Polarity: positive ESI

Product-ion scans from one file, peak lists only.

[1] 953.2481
mass = { 57.0708, 70.0658, 72.0815, 84.9603, 86.0972, 89.0605, 102.1283, 120.0820, 133.0871, 283.2649 };
height = { 7, 20, 5, 100, 47, 16, 5, 9, 8, 2 };

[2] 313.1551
mass = { 57.0709, 72.0813, 84.9604, 86.0971, 89.0604, 97.9701, 102.1282, 120.0823, 133.0870, 283.2648 };
height = { 7, 5, 100, 47, 16, 2, 5, 8, 8, 3 };

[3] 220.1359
mass = { 57.0708, 58.0652, 84.0450, 85.0843, 89.0604, 102.1283, 110.0721, 129.1033, 133.0868 };
height = { 44, 1, 52, 23, 100, 33, 72, 51, 29 };

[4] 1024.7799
mass = { 90.9770, 106.9513, 122.9255, 158.9652, 174.9393, 226.9533, 227.9569, 242.9272, 362.9291, 430.9183 };
height = { 100, 11, 2, 32, 2, 62, 1, 9, 4, 2 };

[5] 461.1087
mass = { 70.0657, 72.0816, 86.0970, 89.0604, 97.9702, 102.1284, 120.0824, 283.2649 };
height = { 70, 12, 100, 33, 4, 9, 14, 6 };

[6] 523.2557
mass = { 57.0709, 70.0657, 72.0816, 84.9604, 86.0970, 89.0604, 102.1284, 120.0824, 133.0869, 283.2649 };
height = { 6, 36, 6, 100, 51, 17, 5, 7, 8, 3 };

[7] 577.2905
mass = { 57.0709, 70.0657, 72.0816, 84.9604, 86.0970, 89.0604, 102.1284, 120.0824, 133.0869, 283.2649 };
height = { 6, 36, 6, 100, 51, 17, 5, 7, 8, 3 };

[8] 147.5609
mass = { 57.0707, 70.0658, 72.0813, 84.9604, 86.0971, 89.0606, 97.9698, 102.1280, 120.0820, 133.0870 };
height = { 5, 42, 5, 100, 52, 16, 2, 4, 6, 9 };

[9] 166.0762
mass = { 57.0707, 70.0658, 72.0813, 84.9604, 86.0971, 97.9698, 102.1280, 133.0870 };
height = { 5, 42, 5, 100, 52, 2, 4, 9 };

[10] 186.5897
mass = { 70.0658, 84.9604, 86.0971, 97.9698, 133.0870 };
height = { 42, 100, 52, 2, 9 };

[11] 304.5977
mass = { 70.0658, 72.0813, 84.9604, 86.0971, 89.0606, 97.9698, 102.1280, 133.0870 };
height = { 42, 5, 100, 52, 16, 2, 4, 9 };

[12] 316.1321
mass = { 70.0657, 72.0812, 84.9604, 86.0971, 89.0606, 97.9700, 102.1282, 133.0871, 283.2658 };
height = { 39, 5, 100, 51, 15, 2, 5, 9, 1 };
